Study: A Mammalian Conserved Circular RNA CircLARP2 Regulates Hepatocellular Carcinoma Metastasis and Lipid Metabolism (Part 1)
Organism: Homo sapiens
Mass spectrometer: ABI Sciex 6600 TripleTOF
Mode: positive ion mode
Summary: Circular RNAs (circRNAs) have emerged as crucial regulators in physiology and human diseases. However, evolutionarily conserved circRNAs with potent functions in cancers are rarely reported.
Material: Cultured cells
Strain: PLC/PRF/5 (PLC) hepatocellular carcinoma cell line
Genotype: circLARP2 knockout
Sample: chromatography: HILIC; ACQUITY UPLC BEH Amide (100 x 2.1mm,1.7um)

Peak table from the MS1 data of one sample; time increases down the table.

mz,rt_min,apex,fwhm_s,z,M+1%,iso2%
1525.1363,9.37,6.4e6,7,-,-,-
1595.1054,9.37,3.8e6,7,1,110,-
341.3044,9.39,5.7e6,10,-,-,-
217.8670,9.39,3.6e6,10,-,-,-
653.5499,9.40,8.1e6,7,-,-,-
932.6167,9.40,3.8e6,6,-,-,-
1524.1307,9.41,5.6e6,7,-,-,-
1645.1269,9.41,3.5e6,3,-,-,-
737.5634,9.41,3.4e6,7,-,-,-
492.4763,9.43,1.1e7,5,1,37,-
1564.1287,9.43,8.1e6,4,-,-,-
794.5947,9.43,6.4e6,8,-,-,-
641.5490,9.43,3.3e6,4,-,-,-
703.5430,9.43,3.2e6,10,-,-,-
1496.0682,9.45,1.1e7,7,1,108,-
766.4635,9.45,9.7e6,4,1,41,-
654.5525,9.45,5.6e6,5,-,-,-
1522.0865,9.46,1.4e7,7,1,94,-
820.5828,9.46,1.3e7,10,-,-,-
705.5584,9.46,8.1e6,6,1,37,-
1591.1484,9.46,6.1e6,5,-,-,-
217.8642,9.46,3.8e6,13,-,-,-
766.5948,9.50,9.1e6,5,-,-,-
1480.0698,9.50,8.5e6,7,1,133,-
359.2569,9.52,2.9e6,5,-,-,-
821.5868,9.53,8.1e6,10,-,-,-
1454.0565,9.53,5.1e6,4,1,122,77
714.5420,9.54,1.6e7,6,1,41,-
581.4921,9.54,1.1e7,6,1,48,-
754.5731,9.54,8.7e6,6,1,46,-
1521.0899,9.54,3.7e6,8,-,-,-
1617.1627,9.54,3.3e6,6,-,-,-
778.5732,9.55,6.5e6,14,-,-,-
1592.1588,9.55,6.3e6,13,-,-,-
776.5784,9.55,4.3e6,4,-,-,-
1594.1683,9.55,3.6e6,16,-,-,-
1452.0976,9.56,1.1e7,6,1,105,-
1598.1392,9.56,6.3e6,7,1,83,-
859.6016,9.56,5.0e6,19,-,-,-
631.5562,9.56,3.6e6,8,-,-,-
664.4899,9.57,4.5e6,7,-,-,-
906.6043,9.57,3.7e6,10,-,-,-
523.4711,9.57,3.5e6,5,-,-,-
1528.1314,9.57,3.1e6,5,-,-,-
1526.1387,9.57,2.6e6,8,-,-,-
748.5260,9.58,2.6e7,10,1,53,16
629.5489,9.58,2.1e7,10,-,-,-
1580.1406,9.58,8.6e6,5,1,100,55
812.5460,9.58,7.9e6,11,1,80,-
1510.1151,9.58,4.7e6,8,1,133,99
607.5073,9.58,2.8e6,5,-,-,-
518.4923,9.60,1.8e7,6,1,31,-
858.5990,9.60,7.8e6,10,-,-,-
718.5925,9.60,5.3e6,8,-,-,-
1478.1141,9.62,2.2e7,8,1,91,58
780.5884,9.62,1.2e7,14,-,-,-
1437.1369,9.63,8.9e6,6,1,78,41
1495.1525,9.63,8.3e6,6,-,-,-
1606.1567,9.64,3.3e6,6,1,131,-
282.2782,9.65,3.0e6,22,-,-,-
704.5552,9.67,2.6e7,18,-,-,-
838.5583,9.67,2.5e7,9,1,61,-
788.5419,9.67,2.4e7,20,1,48,-
615.5335,9.67,2.2e7,6,1,53,-
736.5849,9.67,1.8e7,10,1,43,-
1489.1656,9.67,1.1e7,5,-,-,-
864.6378,9.67,9.9e6,5,1,54,-
502.4973,9.67,9.8e6,6,1,48,-
727.5704,9.67,7.9e6,6,-,-,-
1593.1634,9.67,6.2e6,16,-,-,-
538.5181,9.67,6.2e6,6,-,-,-
654.5516,9.67,5.9e6,4,-,-,-
781.5916,9.67,5.4e6,19,-,-,-
1536.1296,9.67,4.8e6,8,-,-,-
1481.1188,9.67,4.1e6,5,-,-,-
1449.0720,9.69,1.1e7,4,-,-,-
1381.0066,9.70,2.9e6,4,-,-,-
806.5658,9.71,2.2e7,9,1,42,-
1600.1643,9.71,1.3e7,7,1,101,-
718.5639,9.71,4.4e6,6,-,-,-
1532.1485,9.71,3.5e6,5,-,-,-
1507.1266,9.71,3.2e6,4,-,-,-
1430.0246,9.73,8.1e6,5,1,71,-
710.5094,9.73,6.1e6,6,1,32,-
880.5893,9.73,4.5e6,10,-,-,-
698.5114,9.73,2.8e6,6,-,-,-
863.5623,9.74,3.9e6,6,-,-,-
1474.1195,9.75,2.7e7,5,1,92,44
846.5989,9.75,2.1e7,7,1,55,17
730.5714,9.75,1.0e7,17,1,49,-
702.5415,9.75,9.9e6,6,-,-,-
762.6000,9.75,8.9e6,5,1,60,-
1498.0834,9.75,7.3e6,10,1,113,109
778.5726,9.75,7.0e6,9,-,-,-
842.6249,9.75,6.8e6,6,1,42,-
1480.0327,9.75,6.1e6,4,1,99,-
712.5226,9.76,4.6e6,8,-,-,-
881.5923,9.76,3.2e6,5,-,-,-
1576.1632,9.77,2.6e7,13,1,98,45
1550.1491,9.77,2.5e7,13,1,72,49
1448.1036,9.77,1.9e7,6,1,92,44
1524.1135,9.77,1.3e7,14,1,83,52
1380.0796,9.77,7.5e6,5,1,84,44
1422.0867,9.77,6.6e6,7,1,97,-
1482.1320,9.79,1.9e7,5,1,77,55
1456.0337,9.79,7.4e6,7,1,83,48
814.5697,9.79,6.0e6,8,1,67,-
1584.1692,9.80,1.0e7,7,1,126,56
889.5778,9.80,6.3e6,9,1,75,-
313.2728,9.80,2.8e6,13,-,-,-
1478.1160,9.81,1.0e7,11,1,89,53
653.5487,9.81,9.1e6,7,-,-,-
1410.0864,9.81,9.0e6,6,1,85,40
704.5788,9.81,4.6e6,9,-,-,-
1506.0438,9.81,4.2e6,5,1,106,-
907.6077,9.81,4.2e6,12,-,-,-
1432.0342,9.81,4.1e6,9,1,99,-
339.2886,9.81,3.8e6,11,-,-,-
728.5564,9.81,3.4e6,13,-,-,-
868.6399,9.81,3.2e6,5,-,-,-
1575.1349,9.81,2.8e6,6,-,-,-
738.5025,9.81,2.7e6,9,-,-,-
779.5401,9.81,2.4e6,4,-,-,-
1610.1872,9.84,7.7e6,6,1,83,61
1558.1161,9.84,5.3e6,4,-,-,-
1486.0873,9.84,4.5e6,8,-,-,-
1452.1012,9.84,3.8e6,6,1,123,-
1560.1305,9.84,3.2e6,7,-,-,-
1441.1011,9.84,2.3e6,4,-,-,-
776.5540,9.84,1.9e6,7,-,-,-
1508.1440,9.85,1.0e7,5,1,70,-
1602.1794,9.85,1.0e7,10,1,90,43
1222.8466,9.85,8.9e6,5,1,75,32
1482.0435,9.85,7.9e6,4,1,116,-
1437.1043,9.85,6.7e6,11,-,-,-
778.5362,9.85,5.4e6,8,-,-,-
756.5872,9.85,5.2e6,5,-,-,-
591.5336,9.85,4.8e6,6,-,-,-
1467.1173,9.85,4.8e6,7,-,-,-
1626.1814,9.85,3.7e6,7,1,93,-
762.5819,9.85,3.3e6,3,-,-,-
1618.1761,9.85,3.0e6,7,-,-,-
1528.1323,9.85,2.2e6,3,-,-,-
1532.0609,9.86,8.9e6,5,1,84,-
906.6041,9.86,7.3e6,12,-,-,-
792.5521,9.87,2.5e7,5,-,-,-
736.5263,9.87,5.1e6,12,-,-,-
652.5362,9.87,3.6e6,8,-,-,-
731.4128,9.87,2.6e6,5,-,-,-
1436.0997,9.89,6.6e6,11,-,-,-
1500.1359,9.90,2.0e7,5,1,98,46
1504.1310,9.90,1.8e7,13,1,80,38
1482.1277,9.90,1.4e7,6,-,-,-
1432.1095,9.90,1.2e7,5,1,54,-
1565.1701,9.90,9.6e6,7,-,-,-
1534.1616,9.90,9.6e6,3,1,72,-
738.5379,9.90,5.3e6,5,1,37,-
1554.1485,9.90,5.1e6,6,1,100,-
762.5979,9.90,3.5e6,3,-,-,-
1408.1083,9.91,1.2e7,5,1,77,-
1476.1315,9.91,1.2e7,6,1,65,-
651.5329,9.91,8.0e6,8,-,-,-
1580.1639,9.91,4.3e6,7,-,-,-
788.5963,9.91,4.3e6,14,-,-,-
1435.1226,9.91,3.7e6,4,-,-,-
1458.1240,9.93,8.3e6,5,1,102,44
771.5105,9.94,4.9e6,8,-,-,-
1384.1082,9.94,3.9e6,4,1,52,-
641.5487,9.94,3.5e6,8,-,-,-
785.6301,9.94,3.5e6,5,-,-,-
364.2603,9.96,2.7e7,8,1,21,-
1438.1192,9.96,2.3e7,7,1,96,36
1538.1505,9.96,1.8e7,8,1,103,49
1533.1040,9.96,9.9e6,8,-,-,-
1484.1358,9.96,9.2e6,8,-,-,-
762.5404,9.96,6.6e6,3,1,41,-
1410.1187,9.96,4.2e6,12,-,-,-
1451.1233,9.96,3.4e6,5,-,-,-
217.8599,9.96,3.2e6,24,-,-,-
508.2816,9.97,1.4e7,9,1,32,-
266.2836,9.97,9.0e6,8,1,25,-
1464.0411,9.97,7.8e6,4,1,100,-
778.5946,9.97,4.2e6,4,-,-,-
279.2675,9.97,2.3e6,4,-,-,-
770.5088,9.98,9.0e6,10,-,-,-
750.5771,9.98,8.3e6,8,-,-,-
1441.0803,9.98,6.2e6,5,-,-,-
1506.0868,9.98,3.6e6,5,1,144,-
1595.1775,10.00,2.2e6,8,-,-,-
1518.1478,10.02,2.1e7,7,1,101,-
386.2764,10.02,1.4e7,8,-,-,-
1556.1623,10.02,1.1e7,9,1,85,67
1564.1682,10.02,8.7e6,8,-,-,-
1541.1100,10.02,7.1e6,6,1,72,-
1490.0555,10.02,6.4e6,3,1,129,-
354.2786,10.02,4.4e6,7,-,-,-
796.5811,10.03,2.7e7,7,1,56,-
1522.0540,10.03,1.8e7,5,1,117,58
1520.0941,10.03,1.8e7,5,1,118,-
698.5102,10.03,5.9e6,8,1,70,-
1466.0736,10.03,5.4e6,7,-,-,-
1567.1309,10.03,2.6e6,5,-,-,-
778.5359,10.04,1.6e7,6,1,55,-
1489.1399,10.04,1.5e7,8,-,-,-
1534.1409,10.04,3.6e6,8,-,-,-
1590.1825,10.04,3.2e6,4,-,-,-
757.5910,10.04,2.6e6,7,-,-,-
1603.1842,10.04,2.2e6,5,-,-,-
1594.1740,10.04,2.2e6,4,-,-,-
633.5227,10.05,2.7e7,7,1,47,16
1464.1416,10.05,1.8e7,14,1,83,21
506.4925,10.05,1.4e7,5,1,47,-
1546.1311,10.05,7.6e6,7,1,128,-
1467.0947,10.05,6.4e6,8,1,63,-
1582.1731,10.05,5.5e6,8,1,98,-
1516.0698,10.05,4.0e6,5,1,117,-
524.5026,10.05,3.2e6,5,-,-,-
789.5539,10.05,2.9e6,5,-,-,-
1544.1611,10.07,1.7e7,7,1,92,-
814.5581,10.07,1.2e7,11,-,-,-
390.2759,10.07,7.9e6,7,-,-,-
780.6110,10.07,7.3e6,6,-,-,-
1548.0786,10.07,6.6e6,5,1,71,-
796.5239,10.07,5.1e6,7,-,-,-
637.5178,10.07,4.3e6,6,-,-,-
804.5519,10.08,6.8e6,6,1,54,-
728.5212,10.08,4.0e6,5,-,-,-
1450.1173,10.08,3.5e6,8,1,63,-
1591.1842,10.08,2.7e6,5,-,-,-
807.5697,10.08,2.5e6,4,-,-,-
1434.1241,10.09,1.5e7,7,1,101,-
1493.1145,10.09,8.7e6,5,-,-,-
540.5346,10.09,7.1e6,7,-,-,-
832.5819,10.09,3.4e6,9,-,-,-
1540.1730,10.10,1.3e7,10,1,72,49
848.6156,10.10,8.1e6,9,1,52,-
702.5867,10.10,8.1e6,7,-,-,-
815.5621,10.10,7.9e6,6,-,-,-
591.5332,10.10,6.6e6,7,1,59,-
781.6124,10.10,4.8e6,4,-,-,-
736.5251,10.10,4.6e6,9,-,-,-
704.5230,10.10,4.0e6,12,-,-,-
522.5236,10.10,3.0e6,7,-,-,-
1458.1188,10.12,3.1e6,4,-,-,-
1422.1223,10.13,3.9e6,8,-,-,-
1460.1400,10.14,1.4e7,11,1,89,-
1485.1387,10.14,8.0e6,8,-,-,-
643.5648,10.14,4.5e6,9,-,-,-
721.5513,10.14,2.2e6,13,-,-,-
1472.1401,10.14,2.2e6,7,1,128,-
1462.1551,10.15,1.9e7,14,1,71,-
1536.1730,10.15,1.4e7,8,-,-,-
1510.1551,10.15,1.2e7,16,1,97,-
754.5357,10.15,7.8e6,8,1,60,-
536.5023,10.15,2.6e6,9,-,-,-
251.2002,10.15,2.0e6,14,-,-,-
790.5725,10.16,9.8e6,10,-,-,-
482.3597,10.16,1.8e6,7,-,-,-
625.5176,10.18,2.6e7,8,1,42,-
609.5225,10.18,1.2e7,7,-,-,-
1562.1876,10.18,1.1e7,7,1,104,72
648.4955,10.18,5.9e6,7,-,-,-
1546.1532,10.18,3.3e6,7,-,-,-
1498.1523,10.18,2.8e6,9,1,76,-
613.5165,10.18,2.7e6,7,-,-,-
1560.1521,10.18,2.5e6,8,1,67,-
748.6066,10.18,2.4e6,3,-,-,-
1537.1752,10.19,1.2e7,9,1,120,87
816.5883,10.19,8.8e6,9,-,-,-
1423.1259,10.19,3.2e6,9,-,-,-
932.6200,10.19,2.2e6,7,-,-,-
655.5646,10.20,1.2e7,7,1,52,-
341.3044,10.20,5.4e6,6,-,-,-
1052.7069,10.20,4.0e6,6,1,61,-
755.5762,10.21,1.3e7,7,-,-,-
1588.2024,10.21,7.7e6,6,1,119,-
1566.1804,10.21,7.3e6,7,1,97,-
911.5596,10.21,5.8e6,6,1,58,-
1517.1664,10.21,5.2e6,11,-,-,-
1592.1946,10.21,3.0e6,6,1,108,-
809.5860,10.21,2.8e6,6,-,-,-
1543.1730,10.21,2.3e6,5,-,-,-
1523.1470,10.21,2.1e6,9,-,-,-
1614.2128,10.23,2.4e6,4,1,92,-
934.6346,10.24,6.1e6,6,1,77,-
764.6141,10.24,5.7e6,6,-,-,-
818.5664,10.24,4.0e6,9,1,64,-
1628.1942,10.24,3.2e6,8,1,124,81
635.5386,10.24,2.6e6,8,-,-,-
705.5901,10.24,2.1e6,8,-,-,-
830.6032,10.25,7.4e6,7,1,63,-
778.5683,10.25,2.8e6,4,-,-,-
886.6315,10.25,1.8e6,10,-,-,-
856.5818,10.26,5.3e6,6,-,-,-
1604.1934,10.26,4.5e6,16,1,80,82
1454.1425,10.26,2.1e6,5,-,-,-
1552.1673,10.27,1.2e7,7,1,119,76
807.5688,10.27,2.7e6,9,-,-,-
696.5752,10.27,2.4e6,5,-,-,-
1613.0942,10.27,1.9e6,4,1,139,-
1502.1517,10.29,1.3e7,8,1,101,-
792.5516,10.29,1.2e7,15,1,57,-
1578.1819,10.29,8.8e6,11,1,117,-
720.6057,10.29,4.6e6,8,-,-,-
1568.1700,10.29,4.3e6,14,1,92,-
1618.1752,10.29,4.0e6,4,1,115,106
651.5330,10.29,3.8e6,14,-,-,-
894.6048,10.29,3.6e6,5,-,-,-
738.5415,10.29,3.6e6,7,-,-,-
1594.1782,10.29,3.4e6,11,-,-,-
1602.1808,10.29,2.9e6,8,1,126,-
1577.1611,10.29,2.6e6,5,-,-,-
1645.1953,10.29,2.1e6,3,-,-,-
617.5489,10.30,2.1e7,6,1,57,13
1558.1171,10.30,6.5e6,5,1,93,-
312.2608,10.30,2.0e6,5,-,-,-
282.2785,10.30,1.8e6,14,-,-,-
1442.0920,10.31,1.2e7,6,1,84,39
1508.1034,10.31,8.5e6,6,1,93,-
1428.0423,10.31,4.5e6,5,1,95,-
279.2314,10.31,1.9e6,5,-,-,-
563.5024,10.32,2.2e7,6,1,44,-
731.5748,10.32,2.0e7,6,1,43,16
1398.0306,10.32,1.4e7,5,1,87,35
533.4920,10.32,1.3e7,6,1,42,-
747.6028,10.32,1.3e7,7,-,-,-
746.5120,10.32,1.2e7,7,1,45,-
1534.1186,10.32,6.6e6,5,1,85,-
1580.1881,10.32,5.6e6,11,1,49,-
330.2784,10.32,3.8e6,5,-,-,-
1466.0596,10.32,3.3e6,5,1,92,-
895.6082,10.32,2.7e6,3,-,-,-
861.6654,10.32,2.4e6,5,-,-,-
1424.1351,10.32,2.3e6,6,-,-,-
696.4912,10.32,1.8e6,3,-,-,-
361.2728,10.33,2.5e7,7,1,28,-
484.2815,10.33,1.3e7,8,1,32,-
311.2573,10.33,6.2e6,7,-,-,-
279.2675,10.33,3.7e6,5,-,-,-
438.2968,10.33,3.4e6,6,-,-,-
266.2836,10.34,9.6e6,8,1,28,-
1497.1108,10.34,4.1e6,4,-,-,-
1584.1391,10.34,3.9e6,5,-,-,-
1595.1763,10.34,3.2e6,9,-,-,-
1450.1470,10.34,3.1e6,6,1,67,-
1492.0788,10.34,3.0e6,5,-,-,-
1493.1053,10.34,2.7e6,5,-,-,-
1474.0600,10.35,2.5e7,6,1,85,39
754.5364,10.35,1.9e7,8,1,55,-
723.5182,10.35,1.0e7,5,-,-,-
769.5557,10.35,9.2e6,9,-,-,-
1560.1311,10.35,5.3e6,7,1,78,-
1454.0589,10.35,4.1e6,4,-,-,-
709.5823,10.35,3.8e6,7,-,-,-
740.5460,10.36,1.6e7,6,1,45,-
1458.0857,10.36,1.6e7,4,1,89,48
1500.0741,10.36,8.4e6,5,1,101,-
627.5333,10.36,7.0e6,9,1,52,-
613.5178,10.36,6.2e6,6,1,49,-
510.2970,10.36,2.9e6,7,-,-,-
387.2884,10.37,9.5e6,6,1,33,-
1452.1371,10.37,8.5e6,6,1,98,-
390.2759,10.37,7.5e6,6,-,-,-
1518.1465,10.37,6.9e6,6,1,58,-
1424.0445,10.37,5.6e6,6,1,122,42
1527.1495,10.37,4.6e6,7,-,-,-
663.4525,10.37,2.3e6,14,-,-,-
840.5741,10.37,2.3e6,13,-,-,-
844.6193,10.39,2.1e7,7,1,62,21
1478.1494,10.39,2.0e7,6,1,93,47
1544.1604,10.39,9.9e6,5,1,80,-
808.6124,10.39,7.7e6,6,-,-,-
1438.1190,10.39,7.7e6,5,1,90,76
1484.1030,10.40,2.7e7,6,1,90,45
768.5519,10.40,1.8e7,11,-,-,-
1504.1657,10.40,1.8e7,6,1,95,60
756.5487,10.40,1.3e7,5,1,40,-
1570.1749,10.40,8.5e6,7,1,96,63
832.6204,10.40,6.1e6,6,1,68,-
559.5070,10.40,4.1e6,9,-,-,-
713.5935,10.40,3.3e6,4,-,-,-
756.5889,10.41,1.9e7,6,-,-,-
589.5177,10.41,1.4e7,7,1,53,-
1465.1651,10.41,1.4e7,4,1,99,47
1596.1893,10.41,5.9e6,4,1,115,-
882.6056,10.41,4.1e6,4,-,-,-
753.5858,10.41,3.5e6,4,-,-,-
780.5516,10.42,8.9e6,6,1,55,-
1464.1305,10.42,8.3e6,5,-,-,-
1532.1673,10.42,6.2e6,7,1,87,-
631.5647,10.42,5.5e6,6,1,65,-
1510.1186,10.44,2.1e7,5,1,100,38
1528.1666,10.44,1.1e7,27,1,96,76
1461.1042,10.44,3.8e6,6,-,-,-
1558.1796,10.45,6.3e6,7,-,-,-
1536.1303,10.45,4.4e6,4,1,82,-
1491.1809,10.46,1.8e7,7,1,97,44
782.6010,10.46,1.0e7,16,1,40,-
643.5646,10.46,5.9e6,7,-,-,-
890.6552,10.46,4.0e6,4,-,-,-
